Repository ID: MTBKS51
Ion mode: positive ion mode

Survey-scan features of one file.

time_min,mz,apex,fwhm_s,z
0.22,145.928,4.1e1,7,-
0.41,128.948,6.1e1,26,-
0.45,143.956,3.8e1,5,-
0.56,158.001,6.3e1,8,1
0.68,112.111,7.3e1,5,1
0.69,129.136,7.2e1,6,-
0.71,412.911,1.6e2,3,-
0.71,224.901,6.9e1,3,-
0.71,444.866,5.7e1,4,-
0.71,496.888,4.8e1,3,-
0.72,312.910,1.6e2,3,1
0.72,655.847,1.6e2,3,-
0.72,410.913,1.6e2,4,-
0.72,201.971,1.4e2,4,-
0.72,526.891,1.4e2,3,1
0.72,442.869,1.3e2,2,-
0.72,398.896,1.3e2,4,1
0.72,524.897,1.1e2,3,-
0.72,542.867,1.1e2,3,-
0.72,411.919,1.0e2,3,-
0.72,541.868,9.6e1,3,-
0.72,149.952,9.4e1,4,-
0.72,414.876,9.2e1,3,-
0.72,239.962,7.5e1,3,-
0.72,123.039,7.5e1,5,-
0.72,100.023,7.2e1,4,-
0.72,328.891,6.2e1,3,-
0.72,105.001,5.9e1,4,-
0.72,132.995,5.8e1,4,-
0.72,386.908,5.8e1,3,-
0.72,558.851,5.7e1,3,-
0.72,611.872,5.5e1,3,-
0.72,512.869,5.4e1,3,-
0.72,241.995,4.9e1,4,-
0.72,681.814,4.9e1,3,-
0.72,424.864,4.7e1,3,-
0.72,610.879,4.7e1,2,-
0.72,659.833,4.4e1,3,-
0.72,673.821,4.3e1,3,-
0.72,572.820,4.1e1,3,-
0.73,151.033,1.5e2,5,-
0.73,540.866,1.4e2,3,-
0.73,183.961,1.4e2,4,-
0.73,184.958,1.3e2,4,-
0.73,263.928,1.3e2,3,-
0.73,222.903,1.2e2,3,-
0.73,265.925,1.1e2,3,-
0.73,556.845,1.1e2,3,-
0.73,643.869,9.7e1,3,-
0.73,427.890,9.3e1,4,-
0.73,269.943,7.9e1,3,-
0.73,110.263,7.6e1,3,-
0.73,267.923,7.2e1,3,-
0.73,216.945,6.6e1,4,-
0.73,443.870,6.5e1,3,-
0.73,644.853,6.0e1,3,-
0.73,110.310,5.9e1,3,-
0.73,466.859,5.9e1,3,-
0.73,151.949,5.0e1,4,-
0.73,284.920,4.6e1,2,-
0.73,628.849,4.5e1,3,-
0.73,109.956,4.2e1,3,-
0.73,255.932,4.1e1,4,-
0.73,115.989,3.7e1,4,-
0.74,452.890,4.7e1,3,-
0.74,105.963,4.5e1,4,-
0.74,130.013,4.2e1,4,-
0.78,223.020,9.8e1,2,-
0.79,374.801,1.4e2,3,-
0.80,1106.379,9.3e1,2,-
0.84,376.791,9.0e1,3,-
0.84,187.029,6.4e1,4,-
0.85,104.354,1.3e2,2,-
0.85,105.110,1.2e2,4,-
0.85,498.802,8.4e1,3,-
0.85,104.400,7.5e1,2,-
0.85,261.921,7.4e1,2,-
0.85,564.779,5.4e1,2,-
0.85,411.775,4.1e1,3,-
0.86,102.052,1.2e2,4,-
0.86,642.960,5.5e1,4,-
0.87,174.891,1.6e2,5,-
0.87,348.770,4.5e1,3,-
0.89,591.034,8.4e1,2,-
0.89,249.032,3.9e1,7,-
0.91,489.181,1.6e2,3,-
0.91,887.152,1.0e2,3,-
0.91,228.047,6.8e1,4,-
0.91,134.044,6.0e1,5,-
0.91,235.090,5.7e1,2,-
0.91,247.052,5.1e1,4,-
0.92,263.081,1.5e2,3,-
0.92,133.058,1.1e2,6,-
0.92,127.038,1.1e2,3,-
0.92,145.048,1.1e2,3,-
0.92,514.061,1.0e2,3,-
0.92,1137.085,8.9e1,4,-
0.92,783.194,8.3e1,2,-
0.92,177.040,7.3e1,3,-
0.92,703.108,7.3e1,2,-
